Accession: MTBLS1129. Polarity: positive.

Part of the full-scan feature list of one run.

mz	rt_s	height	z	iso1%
270.282	523	2.6e3	-	-
229.142	524	7.2e3	-	-
788.621	524	4.5e3	-	-
766.571	524	6.0e3	1	42
472.364	525	2.6e3	-	-
166.105	525	5.2e3	-	-
236.070	526	4.1e3	-	-
321.313	526	7.6e3	1	24
367.317	526	4.4e3	-	-
383.203	526	4.0e3	-	-
550.629	528	7.0e3	1	37
217.104	529	7.4e3	-	-
301.076	529	2.9e3	-	-
229.139	530	7.1e3	-	-
312.325	531	1.4e4	1	22
441.297	532	7.8e3	1	24
419.315	533	4.4e3	1	27
785.587	533	1.4e4	-	-
754.535	533	1.1e4	-	-
788.619	535	2.8e3	-	-
755.538	536	4.5e3	-	-
520.509	537	2.1e4	1	32
560.501	537	1.1e4	1	36
236.073	538	3.2e3	-	-
209.204	540	1.6e4	-	-
332.335	540	1.1e4	-	-
310.314	540	5.5e3	-	-
393.214	540	5.5e3	-	-
280.098	540	5.3e3	-	-
316.933	540	4.7e3	-	-
264.272	540	3.0e3	-	-
133.064	540	2.8e3	-	-
382.317	540	2.8e3	-	-
149.931	541	4.4e3	-	-
147.930	541	3.7e3	-	-
226.157	542	2.9e3	-	-
728.519	543	2.9e3	-	-
525.357	543	3.4e3	1	31
503.377	543	2.5e3	1	27
706.535	544	6.4e3	1	43
270.275	545	2.9e3	-	-
166.107	546	3.9e3	-	-
236.073	547	3.1e3	-	-
270.279	552	3.8e3	-	-
788.610	552	3.7e3	-	-
811.601	553	2.5e3	-	-
236.073	558	3.7e3	-	-
788.615	558	4.1e3	-	-
147.930	560	3.0e3	-	-
270.279	561	2.6e3	-	-
229.142	562	6.5e3	-	-
147.930	565	2.5e3	-	-
788.621	568	3.7e3	-	-
236.070	569	3.8e3	-	-
284.298	570	1.4e4	-	-
338.343	570	8.3e3	1	19
310.314	570	5.3e3	-	-
167.992	570	3.8e3	-	-
318.931	570	2.8e3	-	-
229.139	571	9.6e3	-	-
756.550	572	4.1e3	-	-
768.587	572	2.8e3	1	46
569.366	574	1.2e4	1	25
531.641	574	3.4e3	-	-
556.390	574	5.4e3	1	18
832.582	578	4.0e3	-	-
783.570	579	5.5e3	-	-
236.070	581	4.7e3	-	-
218.151	582	2.6e3	-	-
664.464	584	3.4e3	-	-
703.576	585	2.9e3	-	-
768.567	585	2.6e3	-	-
247.167	586	2.8e3	-	-
226.952	587	2.8e3	-	-
746.572	589	3.0e3	-	-
768.551	589	3.2e3	-	-
236.070	592	4.7e3	-	-
123.090	592	1.1e4	-	-
834.594	592	3.5e3	-	-
226.952	594	3.5e3	-	-
577.413	594	2.7e3	-	-
812.611	594	3.3e3	1	30
810.597	594	1.8e4	-	-
832.582	594	1.1e4	-	-
416.363	595	6.3e3	1	32
738.548	596	8.3e3	1	35
162.102	596	3.2e3	-	-
833.586	598	5.0e3	-	-
218.151	598	2.7e3	-	-
136.021	598	4.4e3	-	-
229.139	599	1.0e4	-	-
230.141	599	2.9e3	-	-
532.384	599	9.9e3	1	32
811.602	600	7.2e3	-	-
137.107	600	3.8e3	-	-
725.555	600	3.7e3	-	-
216.918	600	2.2e4	-	-
280.100	600	8.3e3	-	-
141.001	600	6.2e3	-	-
393.213	600	6.0e3	-	-
346.256	600	4.5e3	-	-
167.994	600	4.5e3	-	-
133.063	600	3.7e3	-	-
316.928	600	3.2e3	-	-
382.315	600	3.0e3	-	-
225.198	600	2.7e3	-	-
245.099	601	2.6e3	-	-
235.043	601	2.5e3	-	-
236.073	602	4.6e3	-	-
217.104	602	1.0e4	-	-
166.104	603	5.8e3	-	-
218.151	603	2.8e3	-	-
236.070	605	4.6e3	1	16
722.553	607	3.1e3	1	40
236.073	608	4.5e3	-	-
558.485	610	4.8e3	1	33
518.492	610	3.4e3	1	40
220.023	611	5.2e3	-	-
430.378	614	1.4e4	1	23
247.167	614	3.2e3	-	-
786.599	615	1.7e4	-	-
788.616	615	6.5e3	-	-
236.073	617	4.6e3	-	-
832.573	622	2.8e3	-	-
218.151	623	2.7e3	-	-
725.557	624	3.1e3	-	-
236.070	625	5.3e3	-	-
110.071	626	5.2e3	-	-
664.465	626	2.5e3	-	-
226.948	627	5.0e3	-	-
167.153	629	3.0e3	-	-
138.101	630	8.4e3	-	-
164.118	630	3.0e3	-	-
393.213	630	6.5e3	-	-
310.312	630	6.5e3	-	-
280.098	630	6.0e3	-	-
316.932	630	3.7e3	-	-
111.091	631	1.2e4	1	9
150.101	631	5.9e3	-	-
109.075	631	5.0e3	-	-
149.081	631	4.9e3	-	-
125.084	631	1.9e4	-	-
177.113	631	2.6e3	-	-
166.106	631	7.8e3	-	-
274.273	631	3.9e3	-	-
97.075	631	5.5e3	-	-
100.111	632	5.7e3	-	-
236.070	634	8.1e3	1	15
229.142	634	6.9e3	-	-
370.353	634	2.7e3	-	-
437.191	635	4.4e3	1	32
338.340	635	3.5e3	-	-
220.023	635	3.0e3	-	-
669.417	635	2.1e4	1	32
361.233	635	1.4e4	-	-
121.966	635	1.2e4	-	-
359.243	635	1.0e4	-	-
185.114	635	6.7e3	-	-
326.875	635	5.2e3	1	18
123.963	635	5.0e3	-	-
301.076	635	5.0e3	-	-
441.297	635	3.4e3	-	-
316.930	635	2.9e3	-	-
62.930	635	2.5e3	-	-
106.059	635	2.2e4	-	-
158.963	635	2.0e4	-	-
165.112	635	1.2e4	-	-
713.445	635	9.3e3	1	34
217.104	635	9.3e3	-	-
148.086	635	5.6e3	-	-
802.535	636	2.1e4	-	-
261.130	636	1.9e4	-	-
854.567	636	1.6e4	-	-
305.158	636	1.5e4	-	-
524.276	636	1.4e4	-	-
523.854	636	1.3e4	1	42
189.114	636	4.7e3	-	-
213.111	636	2.8e3	-	-
858.593	636	2.0e4	-	-
816.580	636	2.0e4	-	-
749.512	636	1.5e4	-	-
709.582	636	1.4e4	-	-
437.236	636	1.1e4	-	-
896.547	636	1.0e4	-	-
432.166	636	9.3e3	-	-
862.620	636	9.2e3	-	-
309.088	636	6.6e3	-	-
306.895	636	6.1e3	-	-
819.597	636	5.0e3	-	-
761.083	636	2.1e4	-	-
474.833	636	1.9e4	-	-
791.556	636	1.9e4	-	-
767.549	636	1.6e4	-	-
764.547	636	1.5e4	-	-
845.538	636	1.0e4	-	-
842.522	636	1.0e4	-	-
784.867	636	6.8e3	-	-
240.965	636	5.0e3	-	-
868.536	636	3.9e3	-	-
776.554	636	2.2e4	1	45
403.756	636	2.0e4	2	50
751.050	636	2.0e4	1	48
731.602	636	2.0e4	-	-
319.194	636	1.9e4	-	-
464.747	636	1.9e4	1	22
797.623	636	1.8e4	-	-
362.238	636	1.8e4	-	-
392.281	636	1.7e4	-	-
605.548	636	1.7e4	-	-
425.781	636	1.7e4	-	-
380.269	636	1.7e4	2	43
764.059	636	1.6e4	1	63
502.295	636	1.6e4	1	25
788.898	636	1.5e4	-	-
198.940	636	1.5e4	-	-
771.613	636	1.5e4	-	-
780.064	636	1.5e4	-	-
700.527	636	1.4e4	-	-
594.485	636	1.3e4	-	-
716.516	636	1.3e4	-	-
477.755	636	1.2e4	-	-
331.843	636	1.2e4	-	-
404.788	636	1.2e4	2	51
575.503	636	1.2e4	1	29
405.793	636	1.1e4	-	-
717.586	636	1.1e4	-	-
361.271	636	1.1e4	-	-
257.939	636	1.0e4	-	-
426.319	636	1.0e4	-	-
410.763	636	9.9e3	-	-
490.810	636	9.7e3	-	-
383.786	636	9.7e3	-	-
463.741	636	9.6e3	-	-
476.313	636	9.5e3	-	-
426.794	636	9.3e3	2	49
800.629	636	8.9e3	-	-
750.041	636	8.8e3	-	-
336.219	636	8.7e3	-	-
378.754	636	8.3e3	-	-
393.279	636	8.3e3	-	-
738.530	636	8.1e3	-	-
422.225	636	7.9e3	-	-
384.288	636	7.8e3	-	-
346.260	636	7.5e3	-	-
478.763	636	7.5e3	-	-
784.065	636	7.4e3	-	-
385.281	636	7.4e3	-	-
692.560	636	6.9e3	-	-
840.649	636	6.6e3	-	-
777.063	636	6.6e3	-	-
414.792	636	6.5e3	-	-
786.068	636	6.4e3	-	-
723.052	636	6.3e3	-	-
816.693	636	6.1e3	-	-
486.743	636	5.9e3	-	-
759.056	636	5.9e3	-	-
820.612	636	5.8e3	-	-
216.950	636	5.7e3	-	-
625.518	636	5.4e3	-	-
599.502	636	5.2e3	-	-
382.750	636	5.2e3	-	-
223.990	636	5.0e3	-	-
264.268	636	5.0e3	-	-
820.487	636	4.9e3	-	-
653.547	636	4.9e3	-	-
423.227	636	4.8e3	-	-
744.050	636	4.6e3	-	-
369.744	636	4.3e3	-	-
492.342	636	3.6e3	-	-
484.286	636	3.6e3	-	-
526.293	636	3.1e3	-	-
823.647	636	3.0e3	-	-
395.757	637	2.0e4	2	46
343.286	637	1.9e4	2	48
381.741	637	1.7e4	2	47
577.518	637	1.7e4	1	36
601.520	637	1.3e4	1	36
394.746	637	9.7e3	2	47
793.075	637	9.2e3	-	-
472.730	637	9.2e3	-	-
370.749	637	7.9e3	-	-
701.546	637	7.7e3	-	-
485.741	637	7.4e3	-	-
611.539	637	7.0e3	-	-
583.507	637	6.0e3	-	-
339.290	637	5.9e3	-	-
473.239	637	5.5e3	-	-
434.306	637	5.4e3	-	-
606.558	637	5.2e3	-	-
265.900	637	5.1e3	-	-
247.894	637	1.8e4	-	-
364.260	637	1.3e4	-	-
421.225	637	1.1e4	-	-
289.891	637	9.7e3	-	-
299.889	637	9.4e3	-	-
143.980	637	9.0e3	-	-
388.259	637	4.2e3	-	-
462.823	637	3.1e3	-	-
430.223	637	3.0e3	-	-
651.534	637	2.9e3	-	-
407.757	637	2.1e4	2	50
379.250	637	2.1e4	2	45
248.900	637	1.5e4	-	-
100.957	637	1.3e4	-	-
420.764	637	1.1e4	-	-
406.751	637	1.1e4	2	46
242.913	637	1.1e4	-	-
335.169	637	9.8e3	-	-
421.773	637	8.6e3	-	-
370.246	637	7.2e3	-	-
378.206	637	6.2e3	-	-
286.892	637	5.3e3	-	-
359.167	637	4.3e3	-	-
389.722	637	3.7e3	-	-
393.742	637	3.3e3	-	-
481.724	637	3.2e3	-	-
494.242	637	3.1e3	-	-
145.980	637	2.5e3	-	-
272.919	638	7.2e3	-	-
135.992	638	6.1e3	-	-
480.721	638	5.1e3	2	77
481.236	638	4.4e3	-	-
524.858	638	3.5e3	-	-
327.201	638	3.5e3	-	-
493.734	638	3.1e3	-	-
429.213	638	3.0e3	-	-
429.726	638	2.9e3	-	-
432.275	638	2.8e3	-	-
369.350	638	1.9e4	1	25
943.402	638	8.8e3	-	-
279.859	638	7.4e3	-	-
167.985	638	6.9e3	-	-
945.402	638	5.4e3	-	-
173.957	638	4.7e3	-	-
466.219	638	4.3e3	2	71
150.995	638	4.1e3	-	-
197.915	638	2.5e3	-	-
124.956	638	1.5e4	-	-
246.861	638	1.3e4	-	-
133.927	638	1.2e4	-	-
303.882	638	8.7e3	-	-
231.898	638	7.2e3	-	-
225.911	638	7.2e3	-	-
149.956	638	6.4e3	-	-
254.915	638	6.1e3	-	-
279.092	638	5.6e3	-	-
294.861	638	5.2e3	-	-
264.873	638	4.3e3	-	-
979.455	638	4.2e3	-	-
245.914	638	3.6e3	-	-
479.722	638	2.9e3	-	-
201.975	638	2.7e3	-	-
90.506	639	2.0e4	-	-
142.975	639	1.7e4	-	-
277.856	639	1.5e4	-	-
261.891	639	1.2e4	-	-
127.967	639	8.2e3	-	-
99.513	639	6.8e3	-	-
163.097	639	6.1e3	-	-
156.987	639	5.8e3	-	-
186.955	639	5.4e3	-	-
285.895	639	5.1e3	-	-
486.822	639	4.3e3	-	-
359.818	639	3.8e3	-	-
213.888	639	3.7e3	-	-
295.868	639	3.7e3	-	-
376.823	639	3.6e3	-	-
117.959	639	3.6e3	-	-
296.865	639	3.5e3	-	-
252.971	639	3.4e3	-	-
94.966	639	3.3e3	-	-
100.510	639	2.9e3	-	-
95.971	639	2.7e3	-	-
126.970	639	1.4e4	-	-
261.888	639	1.1e4	-	-
278.894	639	8.2e3	-	-
91.505	639	8.1e3	-	-
363.788	639	7.3e3	-	-
155.974	639	6.9e3	-	-
136.462	639	6.8e3	-	-
108.961	639	5.8e3	-	-
104.957	639	2.6e3	-	-
500.841	639	2.5e3	-	-
90.008	639	6.5e3	-	-
165.112	639	6.0e3	-	-
72.937	639	4.2e3	-	-
223.987	639	3.9e3	-	-
189.113	639	3.3e3	-	-
69.994	639	2.6e3	-	-
275.888	640	1.6e4	-	-
115.978	640	1.4e4	-	-
98.512	640	1.2e4	-	-
195.992	640	4.0e3	-	-
149.081	640	3.7e3	-	-
68.993	640	1.5e4	-	-
61.007	640	5.0e3	-	-
127.456	640	4.0e3	-	-
304.889	640	3.5e3	-	-
247.891	640	1.7e4	-	-
184.985	640	3.8e3	-	-
